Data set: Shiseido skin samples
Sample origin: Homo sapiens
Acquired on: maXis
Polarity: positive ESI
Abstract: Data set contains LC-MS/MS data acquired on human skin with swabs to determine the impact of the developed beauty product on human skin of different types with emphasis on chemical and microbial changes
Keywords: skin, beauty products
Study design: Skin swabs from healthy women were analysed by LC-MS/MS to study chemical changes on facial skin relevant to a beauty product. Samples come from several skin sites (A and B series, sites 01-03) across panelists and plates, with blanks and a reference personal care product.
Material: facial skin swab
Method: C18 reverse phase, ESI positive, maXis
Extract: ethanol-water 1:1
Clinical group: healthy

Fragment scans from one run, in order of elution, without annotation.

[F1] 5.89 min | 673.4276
- Weak: 103.0781	131.1134	409.3423	518.3049	551.3876	612.7403	651.2311	670.9303	671.4156
- Strong: 673.4207

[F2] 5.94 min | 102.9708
- Weak: 93.4415
- Strong: 84.9595	100.5351	102.9717

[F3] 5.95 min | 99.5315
- Weak: 87.0053
- Strong: 88.0239	97.0286

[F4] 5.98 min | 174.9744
- Weak: 138.9708	157.9602
- Strong: 155.9698	156.9720	174.9776

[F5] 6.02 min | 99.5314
- Weak: 82.0118	90.9155	91.0272
- Strong: 79.0183	87.0040	88.0250	97.0293

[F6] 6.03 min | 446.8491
- Strong: 256.8366	271.9163	317.8879	319.8694	343.8391	374.3452	374.8597	387.8705	414.8230	445.3145

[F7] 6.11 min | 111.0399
- Strong: 79.0183	80.0166	88.0244	97.0292	108.0167

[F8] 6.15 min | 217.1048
- Weak: 114.0313	161.1346	183.9352
- Strong: 217.1059

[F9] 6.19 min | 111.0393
- Strong: 77.9981	79.0186	102.8811

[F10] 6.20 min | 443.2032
- Weak: 276.9984	381.2755	383.1610	424.1847	427.8360	438.1738	441.3110
- Strong: 419.1757	437.1844	443.2061

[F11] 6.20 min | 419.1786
- Weak: 277.0081	329.8875	342.2722	365.1426	379.8981	417.2629
- Strong: 341.2654	383.1543	401.1642	419.1788

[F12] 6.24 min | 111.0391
- Strong: 88.0224	91.0278	97.0274

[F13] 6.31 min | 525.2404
- Weak: 227.1978	233.0699	262.1792	331.2101	375.2413	401.2508	419.2699	453.9573
- Strong: 445.2820	525.2413

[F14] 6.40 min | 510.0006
- Strong: 196.0864	251.0993	318.8745	384.8509	421.5102	429.3221	438.7605	498.4860	507.5007	507.5321

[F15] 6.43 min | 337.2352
- Weak: 217.1005	236.8174	250.9548	265.0800	274.1887	282.8816	308.9125	321.1991	329.9904
- Strong: 337.2322

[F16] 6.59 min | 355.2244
- Weak: 183.0856	189.0430	205.0972	233.0634	277.1013	308.9105	321.1280	333.7114
- Strong: 333.2108	355.2236

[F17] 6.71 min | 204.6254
- Strong: 111.1182	113.0999	131.0020	137.1296	149.0112	167.0201	183.9493	193.1252	202.1172	202.9505

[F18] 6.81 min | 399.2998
- Weak: 205.9162	232.9367	265.8613	283.9016	311.3085	353.0037	382.8643
- Strong: 339.2668	340.2641	399.2972

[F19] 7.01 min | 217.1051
- Weak: 84.9631	149.0100	159.8183	192.9431	201.0420	210.0434
- Strong: 131.0037	217.1081

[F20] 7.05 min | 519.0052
- Strong: 89.0647	232.1163	233.0677	283.2700	395.4873	451.4831	498.4930	507.5033	516.1025	516.5008

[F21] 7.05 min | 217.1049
- Weak: 84.9606	131.0026	143.8289	149.0117	169.1105	185.0481	195.9659	215.1289
- Strong: 217.1051

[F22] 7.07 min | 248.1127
- Strong: 149.0160	164.1021	167.0261	190.8421	202.0507	203.2518	220.0638	226.0438	238.0685	238.9236

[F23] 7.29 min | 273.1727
- Weak: 163.0276	207.0564	216.9023	233.0626	237.0661	240.1482	243.9204	263.0817
- Strong: 154.0555	273.1746

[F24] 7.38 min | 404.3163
- Weak: 93.0676	338.8842
- Strong: 167.1171	187.0304	196.1300	204.0807	332.8506	369.8720	376.7619	404.3178

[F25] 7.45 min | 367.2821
- Strong: 166.9312	173.0835	235.1055	244.9016	247.0983	250.9251	290.9013	302.8789	310.3794	367.2773

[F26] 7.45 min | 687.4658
- Weak: 247.2084	253.1775	285.1458	297.2794	308.2965	365.2562	605.3981	630.7224	684.3948
- Strong: 687.4651

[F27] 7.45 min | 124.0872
- Weak: 106.9942
- Strong: 124.0877

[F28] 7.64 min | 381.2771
- Weak: 97.0636	218.1058	254.1255	316.8516	317.8390	321.1274	321.2105	343.8743	379.2842
- Strong: 381.2778

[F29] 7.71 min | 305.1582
- Weak: 162.9080	202.1564	259.9613	303.1592
- Strong: 305.1570

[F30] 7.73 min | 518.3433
- Weak: 155.1886	227.1321	237.8985	247.0002	439.2392	471.8079	498.0608	507.4996	515.3297
- Strong: 518.3401

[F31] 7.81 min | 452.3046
- Weak: 160.9745	191.0252	335.2002	444.1997
- Strong: 279.1267	286.8930	304.1595	304.2154	443.4998	452.3044

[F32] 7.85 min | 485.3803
- Weak: 113.0581	139.1149	219.9286	234.8718	266.9538	271.2704	351.7062	483.3788	483.5051
- Strong: 485.3801

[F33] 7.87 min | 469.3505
- Weak: 89.0596	103.0749	111.0794	177.1682	279.8392	314.2209	333.2524	435.2544	467.3641
- Strong: 469.3472

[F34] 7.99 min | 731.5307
- Weak: 163.9008	237.1493	259.9082	283.2623	356.0732	666.7606	694.7599	714.6105	729.0461
- Strong: 731.5262

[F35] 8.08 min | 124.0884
- Weak: 81.9536
- Strong: 124.0851

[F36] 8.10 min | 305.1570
- Weak: 263.8913	280.9041	285.1751	289.2499	303.1952
- Strong: 305.1597

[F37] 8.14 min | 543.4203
- Weak: 90.9777	267.2412	310.9329	321.2409	381.3923	509.3471	510.3946	525.4374	541.3637
- Strong: 543.4183

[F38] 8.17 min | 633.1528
- Weak: 162.1200	300.0703	356.2586	368.2910	371.1574	485.3232	502.8083	567.7921	631.4789
- Strong: 633.1475

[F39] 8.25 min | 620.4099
- Weak: 181.0901	191.1231	329.9547	518.3392	576.7787	590.7189	617.4662	618.4456
- Strong: 617.4147	620.4078

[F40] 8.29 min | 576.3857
- Weak: 147.0961	436.8567	538.3203	573.4293
- Strong: 240.8813	311.3217	314.2091	559.4089	560.8564	576.3894

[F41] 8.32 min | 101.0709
- Weak: 101.0965	101.4199
- Strong: 101.0707

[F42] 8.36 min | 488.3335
- Strong: 233.1162	234.0176	244.8830	305.1393	330.8796	422.8139	473.3168	473.3479	485.3879	486.4334

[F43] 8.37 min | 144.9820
- Weak: 112.9373
- Strong: 103.9549	121.9660	144.9802

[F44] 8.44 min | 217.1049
- Weak: 198.1283
- Strong: 80.9453	90.9775	200.9272	217.1074

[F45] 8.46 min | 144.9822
- Weak: 122.0046
- Strong: 121.9670	144.9811

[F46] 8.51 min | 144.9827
- Strong: 103.9469	121.9710	144.9796

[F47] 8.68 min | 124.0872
- Weak: 123.0941	123.9678	124.0347
- Strong: 124.0865

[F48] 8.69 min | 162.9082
- Strong: 133.0609

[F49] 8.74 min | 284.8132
- Weak: 258.9270	264.2343
- Strong: 90.9800	157.0228	200.9146	233.9058	239.1461	240.9186	261.8962	284.8097

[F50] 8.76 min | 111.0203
- Strong: 110.0511	110.0695	111.0665	111.0920

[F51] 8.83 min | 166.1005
- Strong: 124.0862

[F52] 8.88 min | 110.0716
- Weak: 81.3893
- Strong: 110.0706

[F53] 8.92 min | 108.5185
- Strong: 92.9339

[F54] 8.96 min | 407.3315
- Weak: 90.9771	226.9462	360.3217	362.1788	377.1292	405.2581
- Strong: 407.3303

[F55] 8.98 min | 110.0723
- Weak: 110.4211
- Strong: 109.0772	110.0743

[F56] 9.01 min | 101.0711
- Weak: 93.3737
- Strong: 101.0706

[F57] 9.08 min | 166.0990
- Strong: 124.0887	166.0998

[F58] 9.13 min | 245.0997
- Weak: 158.9608
- Strong: 178.0551	203.0981	245.0980

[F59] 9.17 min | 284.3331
- Weak: 90.9723	228.8954
- Strong: 177.0630	216.9189	222.9099	225.1011	226.9295	242.2764	267.1555	284.3346

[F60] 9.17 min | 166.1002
- Weak: 130.8378
- Strong: 124.0877	125.0836	166.0978
